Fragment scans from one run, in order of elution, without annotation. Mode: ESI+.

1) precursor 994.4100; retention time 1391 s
peak	ProductMz	Abund
1	217.0858	217
2	219.1011	228
3	221.1295	323
4	225.1027	324
5	239.1241	258
6	241.1418	230
7	270.1234	514
8	285.1115	194
9	320.1605	409
10	399.2031	325
11	403.1960	221
12	417.2129	642
13	492.2245	225
14	571.2659	376
15	575.2620	364
16	589.2775	999
17	590.2828	400
18	617.2717	472
19	669.2030	232
20	671.2014	197
21	697.1982	204
22	731.3514	212

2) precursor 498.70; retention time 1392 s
peak	ProductMz	Abund
1	105.0339	75
2	109.1015	24
3	113.0600	199
4	115.0869	50
5	133.0860	114
6	146.0600	24
7	156.1382	28
8	171.1379	76
9	173.0593	41
10	173.0712	62
11	174.0541	26
12	175.0754	23
13	177.1123	26
14	185.1535	201
15	186.1570	29
16	199.1692	999
17	200.1724	151
18	227.2004	477
19	228.2038	114
20	270.1232	35
21	320.1605	25
22	417.2119	23

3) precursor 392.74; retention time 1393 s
peak	ProductMz	Abund
1	89.0602	19
2	125.0000	14
3	149.0233	999
4	150.0265	102
5	151.0280	12
6	167.0338	58
7	199.1691	16
8	227.2003	126

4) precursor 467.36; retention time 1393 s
peak	ProductMz	Abund
1	97.1016	29
2	101.0602	28
3	103.0758	41
4	105.0339	97
5	109.1016	36
6	113.0601	145
7	121.1014	25
8	133.0860	260
9	171.1379	93
10	173.0595	51
11	177.1122	45
12	199.1691	43
13	210.2215	64
14	227.2004	999
15	228.2039	191
16	228.2317	82
17	272.2587	36
18	316.2839	33
19	360.3107	40
20	404.3365	34
21	448.3630	119
22	449.3672	44

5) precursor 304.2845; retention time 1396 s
peak	ProductMz	Abund
1	56.0504	218
2	57.0707	508
3	58.0660	255
4	69.0706	282
5	71.0863	497
6	74.0608	419
7	85.1018	198
8	88.0763	85
9	96.0814	154
10	101.0601	179
11	111.0445	623
12	111.1172	423
13	113.0601	999
14	118.0864	117
15	122.0815	778
16	129.0548	219
17	129.0912	231
18	157.0860	756
19	227.2004	86
20	256.2634	558
21	257.2669	115
22	304.2842	780

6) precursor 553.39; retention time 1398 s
peak	ProductMz	Abund
1	133.0860	74
2	227.2004	869
3	228.2038	151
4	254.2476	126
5	272.2580	187
6	298.2739	85
7	316.2842	472
8	317.2876	78
9	360.3104	205
10	361.3139	41
11	370.2433	33
12	382.2430	191
13	386.3261	43
14	404.3365	118
15	430.3529	55
16	448.3634	96
17	474.3787	80
18	492.3891	200
19	493.3928	55
20	518.4070	37
21	536.4155	999
22	537.4190	316

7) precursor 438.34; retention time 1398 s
peak	ProductMz	Abund
1	95.0861	20
2	103.0758	28
3	105.0340	29
4	107.0303	20
5	113.0601	58
6	117.0913	36
7	125.0000	38
8	133.0860	501
9	141.1638	30
10	149.0234	31
11	169.0262	20
12	171.1380	307
13	173.0595	21
14	177.1122	108
15	185.1898	25
16	199.1693	138
17	200.1724	20
18	227.2005	999
19	228.2038	160
20	229.2170	21
21	283.1755	27
22	357.2605	23

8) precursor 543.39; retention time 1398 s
peak	ProductMz	Abund
1	113.0601	34
2	133.0859	24
3	147.1015	22
4	185.1536	209
5	186.1571	29
6	199.1691	101
7	200.1724	14
8	227.2004	999
9	228.2038	851
10	229.2063	102

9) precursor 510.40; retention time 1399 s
peak	ProductMz	Abund
1	109.1017	28
2	113.0600	194
3	133.0860	184
4	171.1378	30
5	173.0589	41
6	175.0756	35
7	177.1120	28
8	199.1690	34
9	210.2215	43
10	227.2004	999
11	228.2039	168
12	228.2315	50
13	254.2479	50
14	272.2583	59
15	316.2841	110
16	338.2169	50
17	360.3105	123
18	404.3373	89
19	448.3627	50
20	492.3893	269
21	493.3930	88
22	510.4000	401

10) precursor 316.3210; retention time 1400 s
peak	ProductMz	Abund
1	57.0707	126
2	69.0707	36
3	70.0659	42
4	71.0863	100
5	81.0704	34
6	83.0862	34
7	85.1018	71
8	88.0763	204
9	91.0547	24
10	95.0863	38
11	97.1017	27
12	105.0337	20
13	106.0867	432
14	109.1020	35
15	121.1013	25
16	149.0599	43
17	225.0428	26
18	227.2012	24
19	234.0651	19
20	257.2477	23
21	298.3096	52
22	316.3208	999

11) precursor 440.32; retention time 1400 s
peak	ProductMz	Abund
1	95.0861	27
2	97.1017	27
3	103.0759	42
4	105.0339	38
5	109.1018	26
6	113.0600	63
7	117.0913	46
8	133.0860	757
9	134.0893	52
10	141.1637	37
11	149.0233	21
12	171.1379	536
13	172.1413	62
14	173.0601	28
15	177.1122	148
16	185.1898	38
17	195.1228	23
18	227.2004	999
19	228.2038	211
20	229.2173	32
21	239.1473	33
22	283.1743	33

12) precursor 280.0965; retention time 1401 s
peak	ProductMz	Abund
1	57.0707	148
2	69.0707	38
3	72.9378	36
4	81.0705	30
5	83.0861	32
6	90.9482	72
7	95.0861	33
8	118.9429	513
9	130.9791	33
10	136.9532	419
11	148.9906	36
12	149.0233	853
13	150.0266	82
14	158.9739	56
15	160.9895	464
16	161.9920	32
17	176.9846	85
18	177.0048	36
19	179.0001	999
20	180.0025	71
21	197.0107	28
22	230.8681	36

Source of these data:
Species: Theonella swinhoei
Mass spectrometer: Q Exactive
Study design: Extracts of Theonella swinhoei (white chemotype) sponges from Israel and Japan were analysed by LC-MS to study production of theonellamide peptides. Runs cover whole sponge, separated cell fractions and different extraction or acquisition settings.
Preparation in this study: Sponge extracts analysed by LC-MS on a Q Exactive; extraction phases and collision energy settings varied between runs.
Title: Theonella swinhoei (white chemotype)
Repository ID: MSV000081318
